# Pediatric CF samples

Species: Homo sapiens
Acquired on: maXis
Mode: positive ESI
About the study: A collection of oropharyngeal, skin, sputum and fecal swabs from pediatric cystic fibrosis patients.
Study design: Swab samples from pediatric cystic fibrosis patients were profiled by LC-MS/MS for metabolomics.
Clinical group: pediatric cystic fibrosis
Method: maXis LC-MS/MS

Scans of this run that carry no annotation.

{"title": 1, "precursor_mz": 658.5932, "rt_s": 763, "mz": [309.279, 311.292, 317.174, 655.539, 343.225, 373.235, 359.251, 307.260, 371.256, 247.141], "intensity": [1000, 304, 263, 246, 244, 133, 117, 116, 112, 111]}

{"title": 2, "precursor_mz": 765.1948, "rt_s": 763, "mz": [737.496, 233.177, 505.331, 175.134, 679.460, 467.305, 765.191, 447.292, 235.157, 409.260], "intensity": [1000, 647, 647, 644, 630, 583, 554, 537, 495, 494]}

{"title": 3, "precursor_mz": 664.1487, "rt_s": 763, "mz": [495.263, 551.324, 607.389, 552.329, 439.204, 365.134, 310.284, 496.275, 440.203, 608.389], "intensity": [1000, 562, 245, 226, 225, 160, 152, 140, 91, 91]}

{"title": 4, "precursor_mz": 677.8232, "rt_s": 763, "mz": [365.134, 337.104, 663.451, 366.138, 607.388, 664.456, 551.325, 338.106, 117.091, 608.392], "intensity": [1000, 558, 555, 229, 216, 156, 112, 95, 68, 63]}

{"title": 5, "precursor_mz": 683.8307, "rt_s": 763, "mz": [663.454, 117.091, 175.132, 233.173, 664.455, 679.461, 447.293, 505.335, 186.124, 563.377], "intensity": [1000, 936, 832, 744, 727, 620, 609, 557, 531, 529]}

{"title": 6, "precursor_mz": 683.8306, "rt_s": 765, "mz": [175.133, 447.293, 233.173, 505.334, 679.460, 186.124, 117.090, 563.378, 389.250, 664.458], "intensity": [1000, 849, 823, 738, 679, 666, 636, 625, 544, 530]}

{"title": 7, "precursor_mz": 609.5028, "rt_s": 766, "mz": [609.506, 607.519, 256.236, 295.208, 337.099, 327.239, 165.125, 133.082, 270.982, 296.205], "intensity": [1000, 196, 70, 59, 53, 46, 44, 43, 39, 38]}

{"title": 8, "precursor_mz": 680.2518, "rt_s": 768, "mz": [365.134, 337.104, 366.136, 551.328, 117.090, 447.292, 621.419, 495.264, 607.387, 505.334], "intensity": [1000, 447, 242, 177, 151, 139, 137, 131, 116, 100]}

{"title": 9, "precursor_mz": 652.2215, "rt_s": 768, "mz": [337.103, 338.108, 255.231, 339.108], "intensity": [1000, 285, 51, 47]}

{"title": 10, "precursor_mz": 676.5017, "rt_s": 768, "mz": [365.134, 337.103, 366.140, 663.453, 226.947, 607.391, 186.121, 175.132], "intensity": [1000, 476, 128, 110, 65, 53, 51, 43]}

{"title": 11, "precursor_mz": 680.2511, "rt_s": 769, "mz": [365.133, 337.103, 366.137, 551.321, 505.333, 233.172, 495.266, 447.295, 563.375, 117.092], "intensity": [1000, 417, 197, 156, 136, 132, 126, 118, 111, 111]}

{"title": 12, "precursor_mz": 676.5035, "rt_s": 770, "mz": [365.133, 337.104, 366.137, 663.452, 175.133, 607.386, 117.091, 338.103, 215.160], "intensity": [1000, 486, 160, 113, 84, 84, 64, 54, 42]}

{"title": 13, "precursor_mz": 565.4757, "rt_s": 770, "mz": [565.476, 226.954, 310.304, 90.978, 158.965, 262.256, 261.106, 282.271, 147.120, 300.308], "intensity": [1000, 154, 134, 131, 100, 91, 57, 51, 51, 50]}

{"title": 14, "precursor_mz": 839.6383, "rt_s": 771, "mz": [839.643, 175.135, 157.123, 837.725, 117.094, 836.710, 362.271, 233.176, 311.287, 447.296], "intensity": [1000, 540, 414, 400, 317, 243, 221, 220, 215, 211]}

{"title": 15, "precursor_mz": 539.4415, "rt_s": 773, "mz": [227.139, 539.441, 282.284, 90.975, 226.961, 228.140, 337.108, 338.108, 149.075, 283.289], "intensity": [1000, 576, 164, 142, 110, 63, 61, 61, 60, 54]}

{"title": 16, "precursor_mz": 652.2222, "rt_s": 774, "mz": [337.103, 338.107, 339.107], "intensity": [1000, 222, 40]}

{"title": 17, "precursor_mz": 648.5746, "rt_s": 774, "mz": [337.103, 255.231, 338.107, 283.262, 256.232], "intensity": [1000, 173, 139, 57, 50]}

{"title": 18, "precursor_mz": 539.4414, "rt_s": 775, "mz": [227.139, 539.440, 228.148, 158.969, 133.089, 105.070, 227.232], "intensity": [1000, 408, 189, 62, 47, 45, 43]}

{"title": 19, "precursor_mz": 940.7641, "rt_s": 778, "mz": [283.263, 940.763, 284.264, 937.720, 113.132, 443.349, 113.099, 133.083, 327.292, 891.700], "intensity": [1000, 521, 310, 139, 103, 103, 100, 100, 100, 97]}

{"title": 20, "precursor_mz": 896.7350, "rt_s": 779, "mz": [896.735, 283.256, 227.162, 218.924, 233.174, 149.133, 894.744, 337.104, 459.001, 215.144], "intensity": [1000, 159, 145, 144, 144, 100, 98, 93, 93, 90]}

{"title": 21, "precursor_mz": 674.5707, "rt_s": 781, "mz": [365.135, 337.105, 361.235, 163.073, 387.256, 309.278, 117.088, 447.285, 505.339, 312.291], "intensity": [1000, 415, 314, 167, 151, 128, 124, 114, 111, 104]}

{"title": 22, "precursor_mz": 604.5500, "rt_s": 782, "mz": [255.230, 365.137, 283.262, 297.278, 291.190, 256.234, 366.138, 85.100, 601.483, 215.127], "intensity": [1000, 329, 177, 136, 126, 104, 94, 82, 81, 68]}

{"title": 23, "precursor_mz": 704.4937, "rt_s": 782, "mz": [365.133, 366.139, 226.952, 411.361, 701.541, 245.193, 702.534, 298.972, 389.244, 175.133], "intensity": [1000, 176, 56, 51, 49, 44, 43, 41, 41, 41]}

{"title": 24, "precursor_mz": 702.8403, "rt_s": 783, "mz": [365.134, 226.948, 307.257, 699.556, 387.237, 117.094, 163.074, 445.278, 175.130, 157.121], "intensity": [1000, 394, 350, 262, 246, 222, 221, 210, 187, 182]}

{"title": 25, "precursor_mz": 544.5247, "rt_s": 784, "mz": [283.262, 337.103, 284.265, 338.117, 241.004, 168.997, 228.142, 227.202, 141.087, 353.030], "intensity": [1000, 396, 257, 143, 74, 72, 72, 70, 69, 68]}

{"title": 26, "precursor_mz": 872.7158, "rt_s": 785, "mz": [309.278, 310.278, 872.711, 226.958, 870.643, 869.706, 869.651, 149.132, 127.077, 314.270], "intensity": [1000, 322, 147, 110, 69, 66, 61, 60, 55, 53]}

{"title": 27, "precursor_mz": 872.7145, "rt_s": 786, "mz": [309.276, 872.722, 310.279, 365.133, 870.660, 869.725, 193.120, 541.405, 521.401, 203.180], "intensity": [1000, 117, 103, 63, 63, 60, 60, 58, 54, 51]}

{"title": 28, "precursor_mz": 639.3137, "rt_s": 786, "mz": [337.105, 325.199, 637.516, 232.905, 326.203, 353.245, 159.114, 365.130, 226.945, 327.188], "intensity": [1000, 993, 290, 228, 206, 165, 154, 153, 151, 146]}

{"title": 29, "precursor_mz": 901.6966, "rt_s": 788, "mz": [901.693, 283.261, 899.745, 899.671, 284.260, 897.736, 352.893, 898.681, 430.913, 337.101], "intensity": [1000, 291, 287, 254, 227, 185, 178, 153, 152, 145]}

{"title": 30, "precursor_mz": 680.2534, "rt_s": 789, "mz": [365.135, 337.104, 366.139, 338.109], "intensity": [1000, 381, 226, 60]}

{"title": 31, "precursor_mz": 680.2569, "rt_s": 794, "mz": [365.134, 337.103, 366.138, 338.110, 367.137], "intensity": [1000, 427, 207, 106, 60]}

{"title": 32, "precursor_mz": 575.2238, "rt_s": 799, "mz": [337.101, 365.136, 261.109, 338.109, 366.141, 233.076, 365.228, 243.095, 372.100, 177.105], "intensity": [1000, 927, 772, 343, 196, 80, 61, 60, 59, 54]}

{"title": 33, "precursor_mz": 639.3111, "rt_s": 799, "mz": [325.197, 337.102, 326.207, 338.105, 232.905, 260.888, 298.858, 294.097, 226.952, 365.127], "intensity": [1000, 668, 129, 124, 72, 60, 60, 53, 51, 48]}

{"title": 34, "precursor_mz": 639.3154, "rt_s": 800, "mz": [325.196, 337.104, 338.104, 326.196, 535.788, 426.165], "intensity": [1000, 784, 136, 98, 42, 41]}

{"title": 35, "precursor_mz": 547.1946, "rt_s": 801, "mz": [337.101, 338.107, 233.076], "intensity": [1000, 205, 176]}

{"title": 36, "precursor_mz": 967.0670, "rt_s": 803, "mz": [922.015, 923.008, 921.931, 662.691, 743.390, 111.084, 159.080, 600.376, 173.113, 150.979], "intensity": [1000, 278, 103, 96, 91, 80, 77, 77, 75, 65]}

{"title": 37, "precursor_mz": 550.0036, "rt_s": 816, "mz": [337.103, 338.104, 526.995, 115.960, 233.079, 133.970, 471.977, 460.987, 451.476, 443.494], "intensity": [1000, 267, 204, 136, 125, 101, 80, 73, 72, 71]}

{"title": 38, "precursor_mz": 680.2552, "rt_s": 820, "mz": [365.134, 337.103, 366.138, 338.112], "intensity": [1000, 480, 202, 93]}

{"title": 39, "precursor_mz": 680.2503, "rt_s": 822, "mz": [365.133, 337.105, 366.134, 338.107, 367.140], "intensity": [1000, 435, 259, 151, 60]}

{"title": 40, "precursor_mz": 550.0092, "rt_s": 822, "mz": [337.105, 338.106, 233.076, 115.964, 435.068, 508.987, 515.467, 133.969, 481.000, 367.126], "intensity": [1000, 504, 182, 127, 124, 96, 96, 87, 85, 78]}

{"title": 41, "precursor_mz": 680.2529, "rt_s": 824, "mz": [365.136, 337.104, 366.139, 338.107, 367.145], "intensity": [1000, 413, 206, 84, 57]}

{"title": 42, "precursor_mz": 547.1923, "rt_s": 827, "mz": [337.103, 338.107, 233.076, 467.241, 370.994, 400.975], "intensity": [1000, 205, 134, 61, 47, 42]}

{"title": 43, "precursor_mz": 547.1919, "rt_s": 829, "mz": [337.103, 233.077, 338.109, 95.007, 499.828, 433.883], "intensity": [1000, 136, 122, 43, 42, 40]}

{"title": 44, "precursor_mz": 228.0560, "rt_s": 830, "mz": [105.034, 149.061, 106.037, 215.020, 197.011, 179.000, 113.964, 212.987, 199.048, 198.046], "intensity": [1000, 688, 419, 328, 165, 141, 116, 113, 98, 81]}

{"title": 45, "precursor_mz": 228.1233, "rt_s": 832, "mz": [105.035, 149.060, 215.021, 212.981, 134.947, 222.912, 202.018, 106.063, 150.916, 150.058], "intensity": [1000, 216, 183, 102, 101, 101, 99, 93, 73, 66]}

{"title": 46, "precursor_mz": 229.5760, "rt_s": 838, "mz": [105.034, 149.060, 215.029, 198.013, 216.026, 211.128, 179.004, 150.063, 124.086, 149.981], "intensity": [1000, 397, 107, 81, 68, 64, 57, 56, 50, 48]}

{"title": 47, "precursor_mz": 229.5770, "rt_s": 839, "mz": [105.034, 149.061, 215.018, 197.013, 208.969, 106.039, 151.080, 179.015, 109.069, 191.123], "intensity": [1000, 771, 125, 105, 83, 78, 78, 70, 69, 63]}
